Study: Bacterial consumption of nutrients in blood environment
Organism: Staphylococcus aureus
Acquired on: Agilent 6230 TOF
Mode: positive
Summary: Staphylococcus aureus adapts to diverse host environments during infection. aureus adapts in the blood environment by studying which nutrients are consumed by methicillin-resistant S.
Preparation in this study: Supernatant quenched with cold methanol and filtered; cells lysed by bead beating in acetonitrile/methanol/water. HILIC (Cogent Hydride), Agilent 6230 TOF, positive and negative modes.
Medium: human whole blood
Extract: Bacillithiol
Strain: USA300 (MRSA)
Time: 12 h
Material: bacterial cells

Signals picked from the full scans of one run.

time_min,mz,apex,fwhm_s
12.62,188.052,1.6e4,11
12.62,69.984,1.3e4,54
12.64,113.045,1.1e4,9
12.64,235.085,9.2e3,13
12.64,152.950,8.6e3,41
12.65,226.975,8.8e3,11
12.67,333.028,1.7e4,32
12.69,129.095,3.4e4,13
12.69,446.265,1.2e4,7
12.69,295.046,1.1e4,9
12.69,266.025,7.8e3,17
12.70,269.036,1.9e4,62
12.70,252.021,1.5e4,57
12.70,162.143,1.2e4,11
12.72,157.170,1.6e4,8
12.72,337.036,7.8e3,11
12.74,113.097,3.5e4,6
12.74,89.104,3.1e4,8
12.74,310.045,1.1e4,29
12.74,226.980,8.7e3,6
12.77,399.147,1.1e4,9
12.77,223.199,1.0e4,10
12.79,460.284,1.4e4,6
12.79,230.646,1.2e4,6
12.79,326.051,9.5e3,28
12.80,205.158,1.9e4,7
12.82,229.120,2.5e4,9
12.82,266.168,1.2e4,6
12.82,208.182,1.1e4,8
12.84,206.166,1.4e4,9
12.84,92.066,1.3e4,8
12.84,322.192,1.3e4,13
12.85,113.107,2.3e4,15
12.85,141.034,1.9e4,8
12.85,144.111,1.7e4,6
12.85,203.096,1.2e4,4
12.85,135.100,1.2e4,9
12.85,298.019,9.5e3,6
12.85,353.052,9.0e3,26
12.87,369.067,3.5e4,31
12.87,58.066,1.8e4,13
12.87,303.036,8.4e3,7
12.87,357.058,7.8e3,21
12.89,124.075,4.4e4,8
12.89,328.966,3.1e4,30
12.89,335.036,3.0e4,38
12.89,276.999,1.7e4,26
12.89,295.042,1.4e4,20
12.89,293.044,1.4e4,14
12.89,235.011,1.4e4,26
12.89,235.974,1.2e4,13
12.89,257.133,1.1e4,7
12.89,307.034,9.9e3,29
12.89,270.111,8.9e3,17
12.89,178.058,8.2e3,9
12.89,192.948,8.0e3,14
12.90,231.110,4.8e4,19
12.90,352.052,4.8e4,32
12.90,210.095,2.5e4,44
12.90,215.103,2.1e4,13
12.90,248.093,1.8e4,76
12.90,333.036,1.8e4,24
12.90,274.998,1.7e4,32
12.90,246.119,1.4e4,8
12.90,200.036,1.3e4,10
12.90,322.185,1.2e4,6
12.90,313.013,1.0e4,17
12.90,158.076,1.0e4,7
12.90,277.097,9.9e3,27
12.90,283.034,9.8e3,17
12.90,343.064,9.3e3,8
12.90,337.046,8.6e3,10
12.90,370.059,7.7e3,20
12.92,126.102,3.5e4,10
12.92,350.055,2.4e4,31
12.92,246.068,2.0e4,18
12.92,235.080,1.9e4,14
12.92,367.069,1.9e4,28
12.92,237.090,1.7e4,17
12.92,159.016,1.4e4,6
12.92,147.014,1.3e4,12
12.92,648.373,1.1e4,11
12.92,233.972,1.1e4,26
12.92,340.049,1.0e4,20
12.92,326.994,9.7e3,10
12.92,318.023,9.4e3,31
12.92,158.079,9.4e3,38
12.92,163.581,8.6e3,12
12.92,155.530,7.9e3,7
12.94,197.076,4.1e4,24
12.94,211.089,3.0e4,18
12.94,116.527,2.9e4,7
12.94,223.072,2.6e4,32
12.94,137.062,2.5e4,14
12.94,369.992,2.1e4,29
12.94,215.106,2.1e4,13
12.94,302.968,1.6e4,83
12.94,112.552,1.5e4,99
12.94,188.056,1.2e4,9
12.94,224.020,1.2e4,15
12.94,140.954,1.0e4,5
12.94,389.034,9.6e3,14
12.94,181.984,9.1e3,5
12.94,237.011,9.1e3,8
12.94,172.081,8.9e3,20
12.94,133.559,7.9e3,8
12.95,223.125,1.9e4,38
12.95,205.056,1.9e4,11
12.95,189.060,1.2e4,26
12.95,53.008,1.1e4,21
12.95,359.012,9.3e3,23
12.95,113.048,8.7e3,10
12.95,226.984,8.6e3,8
12.95,352.977,8.1e3,11
12.95,104.055,8.0e3,6
12.95,218.064,7.9e3,11
12.97,387.007,2.7e4,43
12.97,193.077,2.1e4,14
12.97,192.063,1.8e4,28
12.97,196.079,1.3e4,17
12.97,295.212,1.2e4,19
12.99,149.066,4.4e4,5
12.99,175.024,3.3e4,46
12.99,295.152,9.6e3,15
12.99,345.018,8.2e3,24
13.00,158.005,4.8e4,41
13.00,221.067,3.5e4,53
13.00,224.123,2.2e4,8
13.00,204.051,9.6e3,14
13.00,178.059,7.9e3,4
13.02,177.081,1.6e4,52
13.02,200.178,1.2e4,8
13.02,251.107,1.0e4,9
13.03,182.075,2.7e4,20
13.03,123.017,2.0e4,32
13.03,236.094,1.7e4,42
13.03,277.166,1.6e4,6
13.03,310.207,1.5e4,118
13.03,327.688,1.5e4,5
13.03,317.121,1.5e4,23
13.03,257.133,1.3e4,21
13.03,158.161,1.0e4,8
13.03,198.105,8.3e3,7
13.05,259.645,4.1e4,6
13.05,461.256,2.2e4,7
13.05,437.577,1.6e4,6
13.05,218.795,1.2e4,5
13.05,250.107,1.2e4,90
13.05,691.373,9.9e3,5
13.05,365.172,9.2e3,16
13.05,188.188,8.1e3,10
13.07,265.109,4.0e4,24
13.07,149.598,3.0e4,7
13.07,352.209,2.0e4,6
13.07,233.073,1.4e4,16
13.07,416.543,1.0e4,6
13.07,496.618,9.2e3,4
13.08,605.331,3.6e4,7
13.08,366.230,2.5e4,7
13.08,318.184,2.1e4,8
13.08,404.562,2.1e4,7
13.08,141.034,2.0e4,36
13.08,747.915,1.9e4,8
13.08,234.808,1.7e4,5
13.08,246.064,1.7e4,28
13.08,330.711,1.2e4,6
13.08,289.514,1.0e4,4
13.08,476.765,1.0e4,5
13.08,616.321,8.3e3,4
13.08,273.071,8.2e3,9
13.10,127.122,2.5e4,12
13.10,217.114,2.2e4,214
13.10,256.129,2.1e4,8
13.10,295.186,1.7e4,6
13.10,216.156,1.6e4,7
13.10,351.706,1.4e4,6
13.10,511.599,1.1e4,4
13.10,405.190,9.8e3,6
13.10,270.115,9.5e3,6
13.10,857.853,9.5e3,6
13.10,823.316,9.1e3,73
13.10,262.097,8.3e3,6
13.12,229.112,3.1e4,12
13.12,560.975,1.5e4,8
13.12,222.109,1.1e4,13
13.12,467.596,9.9e3,5
13.12,249.211,9.1e3,13
13.12,323.045,8.8e3,31
13.13,103.089,4.0e4,31
13.13,73.586,1.1e4,5
13.13,580.313,1.0e4,12
13.15,147.166,4.4e4,7
13.15,329.525,3.3e4,7
13.15,182.071,2.5e4,98
13.15,493.780,1.8e4,8
13.15,208.146,9.5e3,8
13.17,372.212,4.5e4,8
13.17,269.115,3.5e4,14
13.17,237.098,1.9e4,10
13.17,150.064,1.6e4,17
